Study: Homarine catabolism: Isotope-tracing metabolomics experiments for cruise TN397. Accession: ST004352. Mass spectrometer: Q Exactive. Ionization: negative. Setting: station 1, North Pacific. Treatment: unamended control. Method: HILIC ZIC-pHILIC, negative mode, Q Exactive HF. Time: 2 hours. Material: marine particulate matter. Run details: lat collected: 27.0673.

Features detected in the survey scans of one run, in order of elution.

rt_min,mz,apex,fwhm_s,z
6.33,198.078,1.6e5,10,-
6.33,165.078,1.1e5,30,-
6.33,210.078,1.1e5,28,-
6.35,239.140,8.3e4,68,-
6.36,96.976,3.9e5,51,-
6.38,61.027,1.0e5,13,-
6.38,79.956,6.8e4,25,-
6.41,77.968,7.2e4,74,-
6.42,134.035,4.9e5,52,-
6.42,139.050,9.3e4,9,-
6.42,201.078,9.0e4,44,-
6.42,164.046,8.7e4,42,-
6.42,112.039,8.7e4,11,-
6.42,154.061,8.3e4,19,-
6.42,101.035,8.2e4,56,-
6.42,94.004,7.4e4,8,-
6.42,178.062,7.1e4,6,-
6.42,119.048,6.4e4,7,-
6.42,126.066,6.1e4,12,-
6.42,201.089,5.7e4,51,-
6.42,237.089,5.5e4,5,-
6.42,228.089,5.4e4,4,-
6.42,124.059,5.3e4,5,-
6.42,215.105,4.3e4,6,-
6.44,221.155,7.5e4,25,-
6.45,129.038,1.4e5,29,-
6.45,117.019,8.7e4,8,-
6.45,159.029,7.3e4,22,-
6.45,143.035,6.7e4,24,-
6.45,137.071,4.3e4,5,-
6.45,223.073,4.2e4,7,-
6.55,302.001,5.7e4,14,-
6.55,132.019,4.7e4,14,-
6.56,208.110,6.5e4,10,-
6.58,155.035,8.3e4,18,-
6.58,199.170,6.2e4,57,-
6.59,136.051,5.5e5,20,-
6.59,130.040,5.0e5,16,1
6.59,111.055,4.6e5,22,-
6.59,118.040,3.7e5,21,-
6.59,111.019,2.1e5,45,-
6.59,76.003,8.4e4,57,-
6.59,150.030,6.2e4,61,-
6.59,228.089,5.7e4,37,-
6.59,169.051,4.9e4,7,-
6.59,126.030,4.7e4,6,-
6.61,66.009,4.9e5,16,-
6.61,121.040,2.0e5,21,-
6.61,104.024,1.3e5,16,-
6.61,79.029,8.1e4,18,-
6.61,80.024,8.0e4,15,-
6.61,164.082,7.9e4,21,-
6.61,142.040,7.0e4,43,-
6.61,176.057,6.7e4,19,-
6.61,83.043,6.6e4,14,-
6.61,94.004,6.4e4,12,-
6.61,147.030,5.2e4,22,-
6.61,237.089,5.0e4,7,-
6.61,123.030,5.0e4,5,-
6.61,196.062,4.6e4,22,-
6.62,199.073,6.8e4,21,-
6.64,214.081,1.3e5,18,-
6.64,238.128,5.3e4,39,-
6.66,176.082,5.6e4,23,-
6.66,143.035,4.7e4,14,-
6.69,139.016,1.3e5,24,-
6.69,61.037,9.5e4,21,-
6.69,135.970,9.3e4,19,-
6.69,156.056,6.8e4,13,-
6.69,93.028,5.5e4,14,-
6.69,178.073,5.3e4,10,-
6.69,112.014,5.3e4,61,-
6.69,149.054,4.9e4,18,-
6.70,191.057,6.3e4,23,-
6.70,117.019,5.5e4,9,-
6.72,87.044,4.2e5,33,-
6.72,76.987,3.0e5,20,-
6.72,93.033,2.5e5,128,-
6.72,155.001,8.6e4,12,-
6.72,174.067,7.3e4,46,-
6.72,293.177,6.5e4,20,-
6.72,203.093,5.7e4,21,-
6.72,96.019,5.1e4,29,-
6.72,116.034,4.9e4,15,-
6.76,210.078,6.4e4,10,-
6.76,213.089,6.4e4,14,-
6.76,187.073,4.9e4,37,-
6.79,188.057,5.4e4,7,-
6.79,126.030,5.0e4,11,-
6.79,151.050,4.8e4,11,-
6.79,169.051,4.3e4,7,-
6.81,61.017,4.9e5,6,-
6.81,169.098,2.2e5,127,-
6.81,130.086,1.8e5,20,-
6.82,95.979,5.7e5,33,-
6.82,61.017,4.0e5,7,-
6.84,61.027,7.9e4,16,-
6.84,61.004,6.9e4,17,-
6.84,68.024,6.9e4,19,-
6.87,135.030,1.2e5,29,-
6.87,117.019,9.4e4,20,-
6.89,148.043,5.9e4,8,-
6.89,221.155,4.5e4,19,-
6.89,96.044,4.3e4,13,-
6.90,119.034,6.5e4,25,-
6.90,300.979,5.7e4,18,-
6.92,194.905,4.7e4,8,-
6.92,93.019,4.4e4,10,-
6.95,61.001,3.3e5,9,-
6.95,154.947,1.3e5,31,-
6.96,124.990,5.4e5,42,-
6.96,112.039,4.2e4,6,-
6.98,235.954,8.2e4,40,-
6.98,213.088,7.2e4,20,-
6.98,471.944,4.7e4,11,-
6.98,199.170,4.6e4,6,-
6.99,139.050,6.9e4,37,-
6.99,188.057,5.4e4,19,-
6.99,210.078,5.4e4,13,-
7.01,172.957,4.5e5,42,-
7.01,159.029,6.0e4,25,-
7.03,61.017,4.5e5,12,-
7.03,89.023,2.0e5,88,-
7.03,174.067,4.2e4,5,-
7.04,79.956,5.2e4,27,-
7.06,228.070,4.3e4,26,-
7.06,173.957,4.3e4,22,-
7.07,165.019,8.5e4,39,-
7.07,146.045,6.3e4,10,-
7.09,170.996,1.1e5,55,-
7.09,90.970,8.1e4,34,-
7.09,208.110,7.1e4,32,-
7.09,199.170,5.6e4,20,-
7.09,117.045,5.5e4,8,-
7.09,171.138,4.7e4,21,-
7.11,94.040,6.2e4,19,-
7.12,122.035,3.0e5,32,-
7.12,72.992,7.5e4,63,-
7.12,122.071,6.7e4,7,-
7.14,162.041,1.8e5,32,-
7.14,107.037,1.0e5,5,-
7.14,100.003,5.8e4,22,-
7.14,157.011,5.2e4,19,-
7.20,179.057,1.2e5,7,-
7.20,293.177,4.4e4,12,-
7.21,80.011,5.5e4,14,-
7.21,88.987,4.4e4,7,-
7.23,164.046,7.5e4,12,-
7.23,117.019,5.9e4,13,-
7.23,191.093,4.7e4,8,-
7.24,239.140,5.9e4,8,-
7.24,126.030,5.4e4,9,-
7.28,122.071,4.8e4,13,-
7.29,61.043,5.7e4,13,-
7.31,119.024,1.2e5,7,-
7.31,107.037,8.7e4,7,-
7.31,204.088,6.3e4,14,-
7.32,178.062,5.2e4,4,-
7.35,61.004,9.0e4,17,-
7.37,137.046,8.6e4,22,-
7.38,218.896,5.8e4,5,-
7.38,248.766,5.5e4,7,-
7.38,165.019,4.9e4,12,-
7.46,168.049,1.9e5,56,-
7.46,213.074,1.0e5,17,-
7.49,235.911,1.5e5,11,-
7.49,301.889,1.2e5,9,-
7.49,290.007,1.2e5,14,-
7.49,301.683,1.0e5,44,-
7.49,233.914,9.7e4,12,-
7.49,226.929,5.6e4,10,-
7.49,215.010,5.0e4,7,-
7.50,96.976,4.2e5,54,-
7.50,303.681,9.1e4,16,-
7.50,78.905,8.0e4,10,-
7.52,87.019,7.0e4,23,-
7.54,87.044,4.0e5,86,-
7.54,84.008,2.4e5,216,-
7.55,107.043,4.8e5,11,-
7.55,82.029,4.6e5,21,-
7.55,61.998,1.6e5,167,-
7.55,73.016,1.0e5,18,-
7.55,76.003,1.0e5,6,-
7.55,114.935,7.3e4,38,-
7.57,61.036,1.6e5,21,-
7.58,178.844,2.6e5,47,-
7.58,284.268,8.2e4,29,-
7.58,143.920,5.8e4,7,-
7.60,61.004,8.9e4,16,-
7.60,78.954,8.6e4,17,-
7.61,61.027,1.6e5,38,-
7.63,80.929,1.1e5,38,-
7.63,264.737,7.0e4,12,-
7.64,63.999,1.1e5,42,-
7.64,107.037,1.1e5,51,-
7.64,124.010,5.3e4,10,-
7.66,77.968,5.1e4,13,-
7.67,208.110,3.9e5,22,2
7.69,179.057,7.0e4,6,-
7.69,137.046,6.8e4,14,-
7.71,61.115,3.2e5,30,-
7.71,417.229,1.6e5,13,-
7.71,135.067,1.2e5,10,-
7.71,137.035,8.1e4,8,-
7.71,101.023,6.3e4,8,-
7.72,76.987,3.4e5,5,-
7.72,174.078,9.3e4,8,-
7.72,80.902,8.2e4,31,-
7.72,72.992,7.4e4,12,-
7.72,188.093,5.3e4,5,-
7.74,139.937,1.2e5,49,-
7.74,78.931,1.0e5,22,-
7.74,94.029,8.4e4,24,-
7.75,167.057,2.0e5,130,-
7.75,180.052,7.8e4,5,-
7.77,61.001,3.5e5,9,-
7.77,61.998,1.6e5,51,-
7.77,330.862,1.1e5,30,-
7.77,290.007,9.6e4,34,-
7.77,78.905,8.5e4,11,-
7.79,160.842,1.7e5,27,-
7.79,61.037,1.2e5,8,-
7.79,332.860,9.8e4,5,-
7.79,157.012,6.8e4,8,-
7.79,305.680,5.9e4,8,-
7.80,180.842,2.3e5,44,-
7.82,117.091,9.7e4,57,-
7.82,101.035,6.7e4,13,-
7.83,80.877,2.0e5,9,-
7.83,95.975,9.1e4,82,-
7.83,61.004,8.7e4,11,-
7.83,78.905,8.7e4,35,-
7.85,96.976,5.2e5,86,-
7.85,182.824,2.6e5,32,-
7.85,78.881,1.7e5,8,-
7.85,80.953,1.7e5,16,-
7.85,184.822,1.6e5,43,-
7.85,78.954,1.5e5,12,-
7.85,158.844,9.1e4,32,-
7.85,91.039,6.3e4,8,-
7.86,155.001,2.8e5,11,-
7.86,180.826,1.6e5,26,-
7.88,162.840,8.0e4,37,-
7.88,71.013,7.6e4,8,-
7.89,134.035,4.7e5,4,-
7.89,118.040,4.5e5,4,-
7.89,136.051,4.4e5,11,-
7.89,122.035,4.4e5,4,-
7.89,133.051,4.3e5,11,-
7.89,148.051,4.2e5,10,-
7.89,157.051,3.4e5,6,-
7.89,96.959,3.4e5,5,-
7.89,171.067,3.2e5,10,-
7.89,90.009,2.9e5,14,-
7.89,76.987,2.6e5,13,-
7.89,135.067,2.2e5,5,-
7.89,177.078,1.8e5,7,-
7.89,119.024,1.7e5,5,-
7.89,121.040,1.6e5,22,-
7.89,187.062,1.4e5,7,-
7.89,134.071,1.4e5,18,-
7.89,69.008,1.3e5,23,-
7.89,173.083,1.3e5,14,-
7.89,96.984,1.3e5,133,-
7.89,137.035,1.2e5,34,-
7.89,161.046,1.1e5,11,-
7.89,84.019,1.1e5,17,-
7.89,213.074,1.0e5,14,-
7.89,162.078,9.2e4,18,-
7.89,88.003,8.7e4,51,-
7.89,146.035,8.2e4,24,-
7.89,96.008,7.9e4,9,-
7.89,139.016,7.6e4,12,-
7.89,127.050,7.4e4,17,-
7.91,61.036,1.2e5,24,-
7.91,80.930,7.5e4,7,-
7.92,78.931,8.6e4,20,-
7.92,80.011,6.9e4,14,-
7.94,215.100,8.4e4,14,-
7.96,292.005,1.1e5,39,-
7.96,197.995,8.1e4,14,-
7.97,110.035,3.3e5,8,-
7.97,90.970,9.7e4,40,-
7.97,199.170,5.4e4,6,-
7.97,129.055,5.1e4,12,-
7.99,195.998,8.8e4,11,-
7.99,110.043,7.0e4,33,-
7.99,94.913,6.6e4,11,-
7.99,279.920,5.7e4,14,-
7.99,124.055,4.2e4,9,-
8.00,256.879,6.7e4,24,-
8.02,178.072,3.7e5,13,-
8.02,61.027,1.0e5,14,-
8.02,277.922,9.3e4,12,-
8.02,96.911,8.4e4,18,-
8.04,116.071,2.6e5,15,-
8.05,174.906,1.0e5,51,-
8.06,267.074,9.6e4,21,-
8.06,303.681,9.1e4,33,-
8.06,77.968,8.3e4,48,-
8.06,80.903,5.2e4,13,-
8.10,87.019,7.9e4,17,-
8.11,255.882,9.8e4,9,-
8.13,112.014,5.0e4,32,-
8.14,214.081,1.2e5,22,-
8.14,61.027,1.0e5,7,-
8.14,78.966,8.5e4,24,-
8.14,135.970,8.5e4,9,-
8.16,100.985,9.7e4,81,-
8.16,356.876,8.5e4,15,-
8.16,80.011,5.7e4,9,-
8.17,137.940,5.3e5,99,-
8.17,86.024,2.6e5,39,-
8.17,332.860,8.2e4,24,-
8.17,82.960,8.0e4,28,-
8.17,79.956,4.6e4,6,-
8.19,76.987,2.7e5,4,-
8.19,108.019,2.0e5,5,-
8.19,213.074,1.1e5,19,-
8.19,73.016,8.2e4,12,-
8.19,101.023,6.8e4,16,-
8.19,94.040,6.7e4,13,-
8.19,135.055,6.2e4,16,-
8.19,78.954,6.1e4,6,-
8.19,115.050,6.1e4,8,-
8.19,123.019,6.0e4,40,-
8.21,145.051,5.3e5,14,-
8.21,130.040,4.1e5,6,-
8.21,133.051,3.9e5,14,-
8.21,134.035,3.2e5,13,-
8.21,131.035,3.1e5,13,-
8.21,159.067,2.3e5,6,-
8.21,93.008,2.1e5,14,-
8.21,173.083,1.5e5,5,-
8.21,144.056,1.5e5,13,-
8.21,146.072,1.3e5,6,-
8.21,89.013,1.2e5,13,-
8.21,172.062,1.1e5,4,-
8.21,119.060,1.1e5,11,-
8.21,162.078,9.8e4,7,-
8.21,198.078,9.4e4,7,-
8.21,133.040,8.3e4,12,-
8.21,161.083,7.8e4,12,-
8.21,211.912,7.6e4,8,-
8.21,120.019,7.3e4,17,-
8.21,158.046,7.3e4,5,-
8.21,174.078,6.0e4,13,-
8.21,164.082,5.4e4,12,-
8.21,95.060,5.1e4,35,-
8.21,117.019,5.1e4,24,-
8.22,171.067,2.5e5,13,-
8.22,74.993,1.1e5,25,-
8.22,96.008,9.2e4,6,-
8.22,88.003,8.8e4,33,-
8.22,87.019,7.3e4,43,-
8.22,139.050,6.5e4,14,-
8.22,248.766,5.9e4,11,-
8.22,95.028,5.7e4,6,-
8.22,164.046,5.0e4,13,-
8.24,61.017,5.0e5,15,-
8.28,76.003,9.8e4,15,-
8.30,84.019,1.2e5,13,-
8.30,471.944,6.2e4,25,-
8.30,80.024,4.4e4,12,-
8.31,113.035,9.1e4,34,-
8.31,94.029,8.3e4,14,-
8.31,216.089,6.6e4,11,-
8.31,154.087,6.4e4,27,-
8.31,135.970,6.1e4,39,-
8.31,101.035,5.7e4,8,-
8.31,185.083,5.2e4,21,-
8.31,157.011,5.1e4,20,-
8.33,173.046,7.8e4,10,-
8.33,146.035,7.2e4,14,-
8.33,152.046,6.7e4,19,-
8.33,151.062,6.3e4,5,-
8.33,148.062,5.6e4,11,-
8.35,163.062,3.6e5,15,-
8.35,66.009,2.8e5,15,-
8.35,135.067,1.9e5,6,-
8.35,179.057,1.2e5,8,-
8.35,160.062,1.2e5,6,-
8.35,200.094,1.1e5,7,-
8.35,116.024,1.0e5,21,-
8.35,190.073,8.7e4,14,-
8.35,140.046,8.1e4,13,-
8.35,71.013,8.0e4,43,-
8.35,184.062,7.9e4,11,-
8.35,172.028,6.8e4,8,-
8.35,100.003,6.5e4,10,-
8.35,94.004,5.2e4,6,-
8.35,93.020,4.6e4,7,-
8.35,85.003,4.4e4,7,-
8.36,150.030,4.6e4,25,-
8.38,176.904,1.0e5,50,-
8.38,214.081,8.2e4,14,-
8.38,284.268,5.2e4,10,-
8.39,61.037,5.7e4,7,-
8.39,129.055,4.5e4,41,-
8.44,136.948,4.5e4,14,-
